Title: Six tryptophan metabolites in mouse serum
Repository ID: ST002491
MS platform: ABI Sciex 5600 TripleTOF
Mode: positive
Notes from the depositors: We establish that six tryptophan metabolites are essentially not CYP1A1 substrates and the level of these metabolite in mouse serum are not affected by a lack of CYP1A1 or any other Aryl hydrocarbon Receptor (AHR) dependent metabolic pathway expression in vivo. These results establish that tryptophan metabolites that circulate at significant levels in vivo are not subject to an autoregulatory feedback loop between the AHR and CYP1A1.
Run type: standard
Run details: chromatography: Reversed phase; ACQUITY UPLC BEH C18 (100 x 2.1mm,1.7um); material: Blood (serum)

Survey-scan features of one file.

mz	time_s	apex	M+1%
347.8177	109	8.6e1	-
330.1985	109	8.4e1	-
124.0738	109	7.7e1	-
83.9967	109	6.4e1	-
583.4075	109	5.6e1	-
122.9637	112	2.2e2	-
303.8839	112	1.2e2	-
517.2973	112	8.6e1	-
505.3314	112	4.3e1	-
108.0800	114	2.8e2	-
235.1670	114	8.0e1	-
184.9243	114	4.3e1	-
262.8566	117	5.5e1	-
278.8947	117	4.7e1	-
313.1434	119	1.3e2	-
384.3071	119	1.1e2	-
249.1844	119	1.1e2	-
287.1447	119	1.0e2	-
151.0351	119	1.0e2	-
115.9627	119	8.0e1	-
245.0969	119	6.6e1	-
91.0137	119	6.5e1	-
315.1408	119	6.1e1	-
153.1273	119	5.7e1	-
217.8597	119	5.6e1	-
219.1739	119	4.2e1	-
121.0643	119	4.2e1	-
299.1477	121	3.3e2	-
112.0063	121	3.0e2	-
401.2135	121	3.0e2	-
138.9717	121	2.5e2	-
142.9611	121	2.4e2	-
75.0436	121	2.0e2	-
272.1532	121	1.8e2	-
213.0737	121	1.6e2	-
87.9244	121	1.6e2	-
155.0690	121	1.5e2	-
90.9455	121	1.5e2	-
118.9408	121	1.3e2	-
113.0581	121	1.2e2	-
253.1788	121	1.2e2	-
82.9963	121	1.1e2	-
286.2825	121	1.0e2	-
371.3167	121	1.0e2	-
355.1087	121	9.3e1	-
165.0887	121	8.7e1	-
95.9726	121	8.4e1	-
121.0275	121	8.1e1	-
209.9409	121	8.0e1	-
62.0234	121	6.8e1	-
191.9369	124	1.2e2	-
352.2393	124	7.1e1	-
144.9610	124	5.3e1	-
155.0019	126	1.2e2	-
369.1957	126	9.5e1	-
183.0623	126	7.3e1	-
286.9216	126	5.6e1	-
269.1020	126	4.4e1	-
132.9308	126	4.2e1	-
467.3236	128	1.1e2	-
368.2726	128	5.6e1	-
115.9391	128	5.3e1	-
258.1386	128	5.1e1	-
330.8451	131	1.0e2	-
124.0739	131	7.4e1	-
141.9358	131	6.9e1	-
185.1149	131	6.7e1	-
172.9769	131	5.5e1	-
177.1026	133	8.4e2	-
190.9339	133	5.1e2	-
255.1197	133	2.9e2	-
313.1617	133	2.9e2	-
279.0965	133	2.9e2	-
275.8893	133	2.7e2	-
213.0632	133	2.2e2	-
125.9860	133	2.1e2	-
67.0214	133	2.1e2	-
69.0116	133	2.0e2	-
475.2896	133	1.9e2	-
453.3068	133	1.6e2	-
101.9651	133	1.4e2	-
135.9438	133	1.3e2	-
155.9703	133	1.2e2	-
241.8833	133	1.2e2	-
167.9166	133	1.2e2	-
225.9122	133	1.1e2	-
107.9500	133	1.1e2	-
262.9146	133	1.0e2	-
445.2777	133	8.0e1	-
158.1530	133	8.0e1	-
80.9465	133	4.6e1	-
55.0105	136	2.1e2	-
384.3116	136	1.1e2	-
304.8917	136	9.3e1	-
239.1615	136	8.5e1	-
361.2339	136	7.2e1	-
201.0718	136	7.2e1	-
108.9604	136	7.1e1	-
150.9303	136	5.5e1	-
141.0705	136	5.3e1	-
125.9652	136	4.6e1	-
171.0992	138	5.1e1	-
69.0447	140	7.3e1	-
367.2675	143	1.4e2	-
295.8532	143	1.2e2	-
271.2626	143	1.1e2	-
275.1595	143	9.5e1	-
134.0809	143	9.3e1	-
489.3077	143	8.4e1	-
130.1589	143	6.3e1	-
179.1044	143	6.1e1	-
135.9261	143	4.7e1	-
110.0083	145	6.8e2	-
431.2612	145	3.1e2	-
116.0707	145	2.4e2	-
219.8956	145	2.0e2	-
215.0872	145	1.7e2	-
393.2950	145	1.7e2	-
294.8621	145	1.6e2	-
429.2459	145	1.5e2	-
148.9322	145	1.4e2	-
374.1015	145	1.4e2	-
73.9447	145	1.4e2	-
279.1591	145	1.2e2	-
191.1045	145	1.2e2	-
193.9221	145	1.1e2	-
129.9572	145	1.0e2	-
157.9662	145	7.7e1	-
121.0643	145	6.7e1	-
245.0999	145	5.5e1	-
263.9025	147	6.8e1	-
241.2519	147	5.4e1	-
97.9685	150	6.3e2	-
141.9358	150	6.3e1	-
52.0054	152	5.8e1	-
84.9455	152	3.8e1	-
257.2476	155	4.9e2	18
285.2793	155	3.7e2	32
373.0987	155	1.7e2	-
401.2161	155	1.4e2	-
221.1533	155	1.4e2	-
262.8589	155	8.7e1	-
209.0793	155	7.0e1	-
137.0593	155	7.0e1	-
123.0435	155	6.6e1	-
181.0848	155	6.0e1	-
53.9399	155	5.6e1	-
201.8884	155	5.6e1	-
167.0692	155	5.5e1	-
75.0259	157	1.2e3	-
116.0523	157	3.6e2	-
189.9604	157	3.5e2	-
176.9305	157	3.1e2	-
372.1028	157	2.7e2	-
355.0697	157	2.3e2	-
176.9857	157	2.3e2	-
302.8501	157	2.2e2	-
194.9407	157	2.1e2	-
410.2848	157	2.1e2	-
161.0116	157	1.9e2	-
185.0784	157	1.9e2	-
217.9556	157	1.8e2	-
271.1148	157	1.8e2	-
261.1295	157	1.4e2	-
139.9859	157	1.2e2	-
279.1800	157	1.2e2	-
193.9273	157	1.1e2	-
214.9167	157	1.1e2	-
186.9795	157	1.1e2	-
145.0341	157	1.1e2	-
56.0493	157	1.0e2	-
119.0864	157	9.7e1	-
100.9312	157	8.4e1	-
272.1555	157	8.1e1	-
66.0180	157	8.0e1	-
109.1011	157	7.7e1	-
291.8645	157	7.6e1	-
219.1727	157	7.3e1	-
203.9200	157	7.1e1	-
99.0441	157	6.9e1	-
360.2071	157	5.6e1	-
191.9539	159	2.4e2	-
232.9820	159	2.0e2	-
467.3203	159	8.2e1	-
53.0135	162	4.0e2	-
235.1684	162	8.5e1	-
247.8913	162	7.5e1	-
161.9716	162	6.6e1	-
223.0629	162	6.4e1	-
307.0846	162	6.3e1	-
272.8793	164	9.5e1	-
239.1599	164	5.8e1	-
352.2408	166	1.1e2	-
257.1015	166	9.5e1	-
279.8629	166	8.3e1	-
225.0730	166	8.3e1	-
169.1218	166	7.8e1	-
330.1985	166	7.1e1	-
239.2364	166	6.9e1	-
91.0544	166	6.2e1	-
155.0019	166	5.5e1	-
80.9480	166	5.5e1	-
297.0834	166	5.4e1	-
194.1183	169	7.9e2	-
230.8887	169	2.3e2	-
337.2230	169	2.0e2	-
234.9437	169	1.7e2	-
153.0534	169	1.7e2	-
253.1800	169	1.3e2	-
519.1384	169	1.1e2	-
144.9590	169	1.0e2	-
169.0474	169	9.2e1	-
361.2366	169	9.0e1	-
177.0890	169	6.3e1	-
213.0638	171	3.1e2	-
191.0825	171	1.7e2	-
341.0941	171	8.3e1	-
125.9649	171	6.2e1	-
108.0807	171	5.3e1	-
81.0694	171	3.8e1	-
234.0973	174	3.0e2	-
388.2413	174	5.4e1	-
153.1275	174	5.3e1	-
173.0786	176	9.7e2	-
122.0963	178	3.0e2	-
276.1196	178	2.8e2	-
178.1221	178	2.5e2	-
313.9061	178	1.6e2	-
316.1825	178	1.5e2	-
327.1783	178	1.3e2	-
162.0553	178	8.2e1	-
269.1331	178	5.6e1	-
315.1401	178	4.3e1	-
208.9442	181	4.9e2	-
243.1208	181	4.5e2	-
367.2705	181	4.1e2	-
94.0650	181	4.1e2	-
251.1854	181	2.9e2	-
371.2035	181	2.8e2	-
99.9684	181	2.3e2	-
140.9958	181	2.1e2	-
293.1948	181	2.1e2	-
187.9231	181	2.1e2	-
351.2373	181	2.0e2	-
239.0896	181	1.8e2	-
187.0715	181	1.8e2	-
287.1453	181	1.7e2	-
131.9694	181	1.4e2	-
123.1159	181	1.3e2	-
210.9351	181	1.0e2	-
275.1609	181	1.0e2	-
165.0885	181	9.2e1	-
241.2539	181	8.9e1	-
125.0955	181	8.0e1	-
67.5225	181	7.8e1	-
171.0999	181	7.5e1	-
135.9463	181	6.6e1	-
70.0129	181	6.0e1	-
459.2560	183	1.6e2	-
279.0931	183	1.5e2	-
303.8846	183	1.1e2	-
115.0752	183	1.0e2	-
371.3156	183	1.0e2	-
226.9525	183	7.7e1	-
299.1109	183	7.0e1	-
410.2803	183	6.7e1	-
185.1152	183	5.8e1	-
54.4962	183	5.6e1	-
216.1285	183	5.0e1	-
167.1056	183	4.9e1	-
271.2628	183	4.2e1	-
127.0729	185	9.7e2	-
227.0642	185	9.1e1	-
447.2917	190	1.7e2	-
269.0730	190	1.4e2	-
256.0633	190	1.4e2	-
358.1999	190	1.1e2	-
429.2457	190	1.1e2	-
245.0796	190	9.5e1	-
151.0345	190	8.2e1	-
366.0910	190	7.5e1	-
132.9653	190	5.7e1	-
223.0628	190	5.7e1	-
227.0889	193	3.5e2	-
258.8862	193	2.8e2	-
385.2186	193	1.9e2	-
401.2145	193	1.8e2	-
390.2523	193	1.8e2	-
69.0140	193	1.3e2	-
62.0240	193	1.3e2	-
167.0692	193	1.0e2	-
289.1237	193	1.0e2	-
113.0600	193	9.8e1	-
239.2380	193	8.1e1	-
90.5066	193	5.6e1	-
313.1437	195	1.4e2	-
445.2784	195	9.1e1	-
193.1216	197	4.8e1	-
146.9372	197	3.5e1	-
235.1696	200	8.0e1	-
107.9500	200	5.3e1	-
296.8600	202	2.1e2	-
336.1281	202	1.5e2	-
271.1150	202	1.3e2	-
297.1035	202	1.1e2	-
204.0992	202	1.1e2	-
257.0987	202	1.0e2	-
301.0749	202	9.3e1	-
278.8934	202	8.9e1	-
214.9152	202	7.8e1	-
176.9852	202	7.1e1	-
234.9434	202	7.1e1	-
191.1045	202	6.4e1	-
177.9489	202	5.8e1	-
183.1005	202	4.9e1	-
84.9430	202	4.6e1	-
107.0860	202	4.4e1	-
131.9295	204	5.1e2	-
343.1696	204	3.6e2	-
135.9434	204	2.7e2	-
384.3118	204	2.0e2	-
265.8615	204	1.3e2	-
274.1701	204	1.1e2	-
158.1546	204	1.0e2	-
185.9211	204	1.0e2	-
109.9445	204	8.4e1	-
415.2313	204	8.2e1	-
205.0839	204	7.7e1	-
219.8981	204	6.4e1	-
123.9640	204	6.0e1	-
120.9683	204	5.9e1	-
200.0969	204	5.7e1	-
63.9991	204	5.4e1	-
225.0739	207	5.5e1	-
179.0683	207	4.7e1	-
130.9320	209	5.4e1	-
217.1047	212	7.8e2	6
185.1151	212	4.1e1	-
247.8948	214	1.6e2	-
489.3021	214	1.2e2	-
234.0969	214	7.8e1	-
155.1056	214	7.8e1	-
517.2941	214	7.8e1	-
316.1838	214	7.5e1	-
160.9638	214	7.3e1	-
167.1059	214	6.9e1	-
191.9353	214	6.9e1	-
179.1049	214	6.1e1	-
245.0783	214	5.4e1	-
219.1740	214	4.6e1	-
84.9594	216	4.3e2	-
211.0958	216	3.7e2	-
249.1835	216	3.7e2	-
363.0769	216	3.4e2	-
313.9061	216	2.8e2	-
483.3538	216	1.5e2	-
475.2886	216	1.2e2	-
284.8352	216	9.3e1	-
245.0986	216	8.7e1	-
171.0629	216	7.2e1	-
241.2524	216	6.4e1	-
74.9326	216	6.0e1	-
83.0605	216	3.8e1	-
453.3050	219	8.9e1	-
351.0973	221	4.9e1	-
210.9323	223	7.2e1	-
370.1220	226	1.3e2	-
223.9885	226	1.1e2	-
187.9259	226	9.7e1	-
237.8644	226	7.9e1	-
193.9249	226	7.7e1	-
111.9688	226	6.0e1	-
387.2362	228	2.6e2	-
226.9084	228	2.0e2	-
201.0743	228	1.9e2	-
151.0339	228	1.7e2	-
172.9760	228	1.3e2	-
361.2346	228	1.3e2	-
228.0863	228	1.1e2	-
69.0449	228	1.0e2	-
355.1085	228	1.0e2	-
158.0941	228	1.0e2	-
111.0446	228	9.8e1	-
547.3432	228	9.3e1	-
300.8780	228	9.2e1	-
127.0755	228	9.0e1	-
269.0986	228	8.7e1	-
136.1117	228	8.5e1	-
366.0915	228	7.6e1	-
155.0013	228	6.6e1	-
137.0589	228	6.2e1	-
165.0926	228	5.4e1	-
255.0590	231	9.4e2	-
129.0523	231	1.1e2	-
245.8937	231	9.3e1	-
289.1245	231	6.5e1	-
195.1220	231	6.4e1	-
257.1009	231	5.4e1	-
209.0783	235	7.8e1	-
330.2013	235	7.1e1	-
